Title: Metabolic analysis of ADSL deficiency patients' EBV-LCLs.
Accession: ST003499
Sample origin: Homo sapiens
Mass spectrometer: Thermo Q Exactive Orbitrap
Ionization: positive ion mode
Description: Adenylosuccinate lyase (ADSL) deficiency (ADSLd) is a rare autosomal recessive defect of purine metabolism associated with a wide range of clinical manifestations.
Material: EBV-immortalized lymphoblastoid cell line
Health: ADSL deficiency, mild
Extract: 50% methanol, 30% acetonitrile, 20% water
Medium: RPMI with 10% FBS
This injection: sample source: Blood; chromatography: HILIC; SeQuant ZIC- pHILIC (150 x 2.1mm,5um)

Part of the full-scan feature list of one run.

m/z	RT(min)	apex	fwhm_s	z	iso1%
213.113	2.59	1.9e6	6	1	16
229.155	2.59	1.8e6	5	-	-
161.092	2.59	1.6e6	5	-	-
170.092	2.59	1.5e6	6	-	-
210.110	2.59	1.5e6	4	-	-
164.082	2.59	1.3e6	5	-	-
290.269	2.59	1.2e6	5	-	-
343.295	2.59	1.1e6	5	-	-
122.097	2.59	1.1e6	6	-	-
130.086	2.59	1.0e6	5	-	-
148.043	2.59	9.7e5	4	-	-
257.100	2.59	9.5e5	5	-	-
271.075	2.61	1.8e7	5	1	12
188.092	2.61	7.3e6	6	1	9
168.066	2.61	3.3e6	6	1	9
150.055	2.61	1.5e6	6	-	-
263.096	2.61	1.3e6	5	-	-
246.170	2.67	7.1e6	9	1	14
170.081	2.69	2.1e7	9	1	8
152.071	2.69	1.5e6	6	-	-
171.113	2.71	7.8e6	13	-	-
220.118	2.80	1.2e7	24	1	10
242.100	2.82	1.8e6	24	1	12
101.071	2.88	1.1e7	14	-	-
144.982	2.88	6.6e6	111	-	-
232.154	2.93	3.3e7	10	1	12
150.113	2.99	1.9e6	20	-	-
150.113	3.05	2.4e6	5	1	6
180.102	3.09	2.4e6	14	1	12
268.104	3.18	1.1e7	11	1	10
171.113	3.18	8.3e6	35	-	-
166.098	3.18	6.0e6	429	-	-
125.071	3.18	3.1e6	24	-	-
128.954	3.18	2.0e6	45	-	-
198.087	3.20	1.6e6	24	-	-
83.060	3.22	6.0e6	8	-	-
114.066	3.24	1.8e6	8	-	-
136.062	3.33	1.3e6	28	1	5
141.113	3.33	8.8e5	18	-	-
136.048	3.43	2.7e6	6	1	5
114.066	3.47	4.9e7	13	1	5
218.139	3.47	3.0e7	14	1	11
101.071	3.47	1.1e7	13	-	-
227.125	3.47	2.2e6	9	1	10
166.072	3.56	1.3e6	13	1	6
130.050	3.60	1.4e6	13	-	-
125.071	3.62	2.9e6	11	-	-
88.076	3.62	1.1e6	36	-	-
141.113	3.62	8.8e5	16	-	-
241.155	3.64	9.0e5	211	-	-
166.086	3.68	1.7e7	16	1	10
120.081	3.68	5.1e6	16	1	8
239.106	3.75	9.2e5	26	-	-
104.107	3.83	1.3e6	10	-	-
83.060	3.85	6.0e6	6	-	-
171.076	3.85	1.5e6	31	1	8
104.071	3.91	6.7e6	106	1	5
101.071	3.93	1.1e7	9	-	-
130.050	3.93	8.1e6	26	1	6
137.046	3.93	1.7e6	11	1	7
241.079	3.93	1.6e6	29	1	9
159.028	3.93	1.0e6	14	1	5
219.098	3.95	4.6e6	30	1	9
276.101	4.00	1.3e6	18	1	11
228.098	4.08	1.9e6	18	1	10
144.102	4.08	1.0e6	18	1	8
112.051	4.12	7.7e6	15	1	4
86.096	4.12	1.8e6	7	-	-
250.080	4.14	1.4e6	15	1	12
130.050	4.21	6.0e6	6	-	-
234.077	4.25	5.5e6	159	-	-
86.096	4.25	4.2e6	8	-	-
125.071	4.25	2.6e6	21	-	-
173.129	4.25	1.5e6	16	1	8
189.087	4.25	1.2e6	28	-	-
162.076	4.35	4.1e6	21	1	7
86.096	4.35	3.5e6	5	-	-
204.123	4.43	1.6e8	18	1	10
88.076	4.43	1.3e6	23	-	-
144.982	4.46	5.9e6	35	-	-
125.071	4.46	2.8e6	13	-	-
104.107	4.46	1.1e6	21	-	-
101.071	4.48	1.2e7	57	-	-
128.954	4.52	1.3e6	16	-	-
127.073	4.52	1.3e6	11	-	-
118.082	4.56	1.1e6	10	-	-
86.096	4.58	4.8e6	14	-	-
118.086	4.63	1.5e8	18	1	0
119.090	4.63	8.3e6	18	1	2
83.060	4.63	6.8e6	34	-	-
125.071	4.63	2.5e6	11	-	-
132.102	4.65	6.1e7	19	1	0
133.105	4.65	3.9e6	19	1	5
123.055	4.77	1.4e6	29	-	-
133.032	4.79	1.5e6	8	-	-
150.058	4.86	8.7e6	18	1	6
248.149	4.86	1.9e6	19	1	12
139.050	4.86	1.8e6	11	-	-
88.076	4.86	1.1e6	18	-	-
203.139	4.92	2.0e6	22	1	10
128.954	4.96	1.6e6	27	-	-
139.050	4.98	1.8e6	6	1	8
88.076	5.03	1.2e6	14	-	-
128.954	5.11	1.8e6	13	-	-
101.071	5.13	1.2e7	23	-	-
83.060	5.17	6.0e6	9	-	-
205.097	5.26	1.2e6	19	1	14
128.953	5.28	1.8e6	10	-	-
88.076	5.28	1.3e6	25	1	6
101.071	5.32	1.0e7	5	-	-
101.071	5.41	1.1e7	8	-	-
128.953	5.43	1.8e6	6	-	-
125.071	5.45	3.1e6	72	-	-
236.149	5.45	1.0e6	23	-	-
104.071	5.47	6.8e6	116	-	-
83.060	5.47	6.2e6	18	-	-
114.091	5.47	1.2e6	77	-	-
141.113	5.47	1.0e6	156	-	-
128.954	5.51	1.8e6	8	-	-
144.982	5.55	6.0e6	48	-	-
146.980	5.55	2.8e6	102	-	-
83.060	5.60	5.9e6	11	-	-
128.954	5.64	1.5e6	6	-	-
148.097	5.70	1.5e6	54	1	6
189.123	5.70	1.4e6	46	-	-
101.071	5.76	1.2e7	23	-	-
83.060	5.76	6.9e6	16	-	-
88.076	5.76	1.3e6	19	-	-
144.982	5.83	4.9e6	6	-	-
193.118	5.87	1.9e6	15	-	-
80.131	5.89	8.0e6	9	-	-
127.140	5.89	3.0e6	6	-	-
144.982	5.93	6.0e6	18	-	-
125.130	5.98	2.1e6	9	-	-
88.076	5.98	1.1e6	9	-	-
80.131	6.02	1.3e7	11	1	5
167.163	6.02	3.1e6	11	1	9
72.081	6.02	9.0e5	10	-	-
83.060	6.04	7.1e6	26	-	-
194.085	6.04	4.5e6	68	1	9
125.130	6.04	2.5e6	13	-	-
119.090	6.04	9.1e5	15	-	-
126.137	6.06	1.2e8	20	1	6
364.268	6.06	1.3e6	20	1	20
198.124	6.06	9.7e5	21	-	-
80.131	6.10	1.3e7	13	-	-
170.092	6.12	3.2e6	9	-	-
101.071	6.19	1.1e7	29	-	-
116.071	6.23	1.2e8	6	1	6
170.092	6.23	4.7e6	6	1	8
88.076	6.27	1.1e6	26	-	-
70.065	6.29	2.2e6	6	-	-
125.071	6.35	1.9e6	25	-	-
116.057	6.35	1.0e6	8	-	-
101.071	6.37	9.1e6	5	-	-
116.071	6.39	5.0e8	9	-	-
117.068	6.42	1.9e6	9	-	-
83.060	6.46	8.4e6	17	-	-
116.036	6.46	2.0e6	9	-	-
81.045	6.46	1.0e6	206	-	-
116.071	6.50	7.3e8	14	1	6
83.060	6.50	8.6e6	7	-	-
70.065	6.50	7.5e6	15	-	-
157.097	6.50	6.9e6	24	1	8
231.134	6.54	1.4e6	17	-	-
138.053	6.54	1.2e6	21	-	-
116.106	6.56	1.6e6	16	-	-
160.034	6.56	1.3e6	24	-	-
117.074	6.58	3.7e7	9	-	-
116.064	6.58	1.9e6	19	-	-
194.048	6.60	9.8e5	13	-	-
116.076	6.62	3.4e6	9	-	-
116.077	6.62	1.5e6	11	-	-
327.158	6.64	6.3e6	16	1	14
116.078	6.64	1.1e6	10	-	-
117.068	6.66	1.7e6	13	-	-
116.058	6.66	1.5e6	10	-	-
90.091	6.75	1.5e6	14	1	3
104.071	6.77	2.0e6	11	-	-
713.067	6.77	1.6e6	13	1	9
711.069	6.77	1.3e6	14	1	10
101.071	6.94	1.1e7	33	-	-
239.139	6.94	2.6e6	206	-	-
122.081	6.96	1.0e6	5	-	-
158.092	6.98	2.8e6	9	1	9
114.092	6.98	1.1e6	78	1	11
126.137	7.00	1.3e6	16	1	6
144.982	7.02	3.5e6	8	-	-
158.092	7.04	2.8e6	11	1	9
141.114	7.08	1.0e6	15	-	-
104.071	7.17	6.6e6	19	-	-
143.082	7.21	1.3e7	32	1	7
125.071	7.21	3.3e6	23	-	-
136.076	7.21	1.5e6	23	-	-
88.076	7.27	1.3e6	30	1	6
182.081	7.29	7.8e6	20	1	11
165.055	7.29	1.1e6	20	1	7
144.982	7.32	5.2e6	19	-	-
333.169	7.32	1.4e6	23	1	12
122.081	7.34	4.4e7	22	1	5
162.105	7.38	1.1e6	20	-	-
144.982	7.44	6.0e6	6	-	-
146.980	7.44	2.7e6	34	-	-
162.119	7.44	1.6e6	18	-	-
83.060	7.46	7.3e6	32	-	-
162.105	7.46	1.8e6	14	-	-
146.118	7.51	6.9e6	9	-	-
162.112	7.55	2.5e8	25	1	8
101.071	7.55	1.3e7	33	-	-
128.954	7.55	1.7e6	13	-	-
114.091	7.55	1.1e6	19	-	-
163.110	7.57	9.0e5	24	-	-
162.120	7.59	1.7e6	15	1	9
101.071	7.63	1.3e7	9	-	-
160.133	7.63	3.3e6	10	-	-
88.076	7.63	1.3e6	24	-	-
125.071	7.66	3.0e6	36	-	-
124.087	7.68	1.0e7	217	-	-
144.982	7.68	6.3e6	15	-	-
116.071	7.70	5.5e6	15	-	-
88.076	7.74	9.5e5	18	-	-
160.133	7.76	4.9e6	18	1	9
146.118	7.78	2.6e7	25	1	0
128.954	7.78	1.7e6	32	-	-
114.091	7.78	1.2e6	107	-	-
166.053	7.83	2.3e6	8	-	-
147.121	7.85	2.0e6	25	1	4
116.071	7.87	8.1e6	5	-	-
83.060	7.89	6.1e6	23	-	-
144.102	7.93	3.3e6	23	1	10
101.071	7.95	1.1e7	23	-	-
125.071	7.95	3.0e6	9	-	-
104.071	7.99	8.1e6	30	-	-
166.053	7.99	5.9e6	18	1	5
165.114	7.99	3.9e6	254	-	-
122.081	7.99	3.7e6	19	-	-
88.076	7.99	1.0e6	18	-	-
125.071	8.12	2.9e6	24	-	-
205.068	8.12	1.2e6	29	-	-
122.081	8.27	2.0e6	25	-	-
175.108	8.29	2.4e6	19	1	9
116.071	8.33	2.1e6	8	-	-
125.071	8.67	2.8e6	39	-	-
122.081	8.67	1.6e6	8	-	-
101.071	8.69	1.1e7	14	-	-
104.071	8.69	8.2e6	19	-	-
116.071	8.69	1.8e6	19	-	-
122.081	8.73	1.6e6	18	-	-
128.954	8.75	1.9e6	23	-	-
141.114	8.81	1.2e6	183	-	-
158.154	8.90	5.2e6	27	-	-
116.071	8.96	1.8e6	25	-	-
102.055	9.03	1.6e6	16	1	5
167.048	9.03	1.0e6	5	-	-
120.066	9.05	8.4e6	16	1	4
88.076	9.05	1.5e6	48	-	-
122.081	9.05	1.2e6	34	-	-
149.129	9.09	2.6e6	18	1	7
132.065	9.19	1.2e6	5	-	-
126.022	9.21	6.0e7	14	1	2
171.113	9.21	1.6e7	183	-	-
167.049	9.21	5.8e6	15	1	5
190.107	9.21	4.2e6	127	1	9
148.004	9.21	2.8e6	18	-	-
125.071	9.21	2.7e6	15	-	-
143.049	9.21	1.2e6	15	-	-
174.087	9.21	1.2e6	21	-	-
315.158	9.21	9.5e5	36	1	12
251.037	9.24	2.5e6	11	1	5
147.076	9.24	1.8e6	13	1	8
86.060	9.38	2.5e6	10	-	-
169.986	9.38	1.1e6	31	-	-
132.066	9.40	1.3e8	6	-	-
101.071	9.40	1.3e7	31	-	-
104.071	9.40	1.2e7	45	-	-
144.982	9.40	7.5e6	102	-	-
83.060	9.40	7.2e6	59	-	-
146.980	9.40	3.6e6	116	-	-
125.071	9.40	3.2e6	15	-	-
90.055	9.46	1.1e7	6	-	-
132.066	9.49	1.8e8	9	1	0
133.069	9.49	9.9e6	14	1	2
143.082	9.49	3.6e6	15	-	-
343.153	9.49	2.5e6	16	1	16
445.165	9.49	1.7e6	16	-	-
114.055	9.49	1.6e6	15	1	6
172.116	9.49	1.5e6	251	1	6
132.076	9.51	8.9e7	5	-	-
86.060	9.51	2.4e6	11	1	5
116.071	9.53	1.4e6	70	-	-
101.071	9.55	1.1e7	19	-	-
106.086	9.55	1.9e6	17	-	-
88.076	9.55	1.1e6	11	-	-
247.140	9.57	5.9e6	14	1	10
90.055	9.59	3.2e7	14	1	3
133.074	9.59	2.7e6	7	-	-
132.077	9.61	3.6e8	6	-	-
125.071	9.61	2.4e6	24	-	-
131.082	9.61	1.1e6	12	-	-
343.164	9.63	1.4e6	15	1	14
132.072	9.65	3.3e6	7	-	-
154.059	9.65	1.2e6	13	-	-
88.076	9.65	1.1e6	6	-	-
132.036	9.65	8.8e5	7	-	-
132.081	9.67	3.2e6	11	-	-
132.061	9.67	1.5e6	25	-	-
132.077	9.71	4.7e8	8	1	4
133.074	9.71	5.1e6	13	1	5
114.066	9.71	1.4e6	15	-	-
124.087	9.74	7.7e6	30	-	-
143.082	9.74	3.6e6	9	-	-
104.107	9.74	9.2e5	16	-	-
178.059	9.74	9.2e5	28	-	-
110.027	9.76	1.5e6	5	-	-
128.954	9.76	1.2e6	31	-	-
88.076	9.76	9.2e5	8	-	-
258.110	9.78	3.3e7	15	1	8
101.071	9.80	8.6e6	5	-	-
280.092	9.80	3.8e6	15	1	10
574.095	9.82	1.0e6	14	1	22
156.077	9.84	2.2e7	20	1	6
129.066	9.86	1.1e7	13	1	6
110.071	9.88	2.4e6	18	1	6
88.076	9.88	9.2e5	9	-	-
110.027	9.90	4.5e6	13	1	2
143.082	9.90	3.5e6	10	-	-
147.076	9.92	1.3e6	4	-	-
104.071	9.95	1.1e7	30	-	-
148.097	9.95	1.9e6	155	-	-
139.018	9.97	9.1e5	30	-	-
125.071	10.01	2.2e6	87	-	-
84.044	10.03	1.2e6	5	-	-
131.053	10.05	4.1e6	5	-	-
169.058	10.07	6.8e6	5	-	-
170.058	10.14	4.4e6	18	-	-
191.040	10.14	2.6e6	17	1	7
147.069	10.14	2.2e6	17	-	-
130.044	10.14	1.0e6	16	-	-
402.128	10.14	9.5e5	20	1	33
169.058	10.16	2.8e7	6	-	-
171.076	10.16	2.2e7	7	-	-
146.093	10.16	1.9e7	6	-	-
101.071	10.16	1.2e7	21	-	-
130.036	10.16	1.3e6	15	-	-
315.127	10.18	2.1e6	14	-	-
147.059	10.18	2.1e6	15	-	-
130.054	10.18	1.5e6	12	-	-
147.067	10.18	1.3e6	10	-	-
337.109	10.18	1.1e6	12	-	-
151.048	10.20	2.3e6	14	-	-
152.032	10.20	1.5e6	12	-	-
185.032	10.20	1.4e6	15	-	-
147.076	10.22	5.1e8	15	1	0
130.050	10.22	2.8e8	14	1	0
148.080	10.22	2.9e7	15	1	2
146.093	10.22	2.4e7	7	1	2
131.053	10.22	1.6e7	14	1	2
101.071	10.22	1.3e7	6	-	-
84.044	10.22	8.6e6	11	1	5
358.164	10.22	5.1e6	12	1	15
148.073	10.22	3.7e6	14	1	6
172.080	10.22	2.1e6	15	1	12
170.062	10.22	1.6e6	14	-	-
102.055	10.22	1.3e6	15	-	-
83.060	10.26	5.8e6	15	-	-
147.083	10.26	3.6e6	14	-	-
147.081	10.26	2.2e6	14	-	-
130.055	10.26	2.0e6	14	-	-
147.056	10.26	1.5e6	11	-	-
133.061	10.28	2.2e7	11	1	5
124.087	10.28	8.1e6	28	-	-
380.146	10.28	9.6e5	18	1	11
155.043	10.30	1.7e6	13	-	-
88.076	10.30	1.0e6	21	-	-
445.165	10.32	1.9e6	26	1	18
216.067	10.32	1.1e6	39	-	-
177.025	10.34	1.5e6	11	-	-
90.055	10.36	9.4e6	5	-	-
104.071	10.39	2.1e7	8	-	-
87.044	10.39	1.9e6	5	-	-
132.077	10.41	3.2e6	10	1	4
104.071	10.47	2.7e7	14	1	4
101.071	10.47	8.2e6	9	-	-
143.082	10.47	3.5e6	60	-	-
87.044	10.47	2.8e6	9	1	5
86.060	10.47	2.7e6	13	1	5
128.954	10.47	1.1e6	11	-	-
157.170	10.51	9.5e5	238	1	13
88.076	10.51	8.9e5	10	-	-
144.982	10.53	8.2e6	97	1	4
136.062	10.53	5.1e6	8	1	5
114.091	10.53	1.0e6	20	1	11
348.070	10.55	1.9e7	13	1	10
426.048	10.55	9.3e5	11	1	14
559.158	10.57	2.9e6	13	1	21
315.158	10.57	1.4e6	33	1	13
149.064	10.60	1.5e6	4	-	-
83.060	10.62	5.4e6	13	-	-
156.077	10.62	4.8e6	23	-	-
308.091	10.64	8.7e7	12	1	11
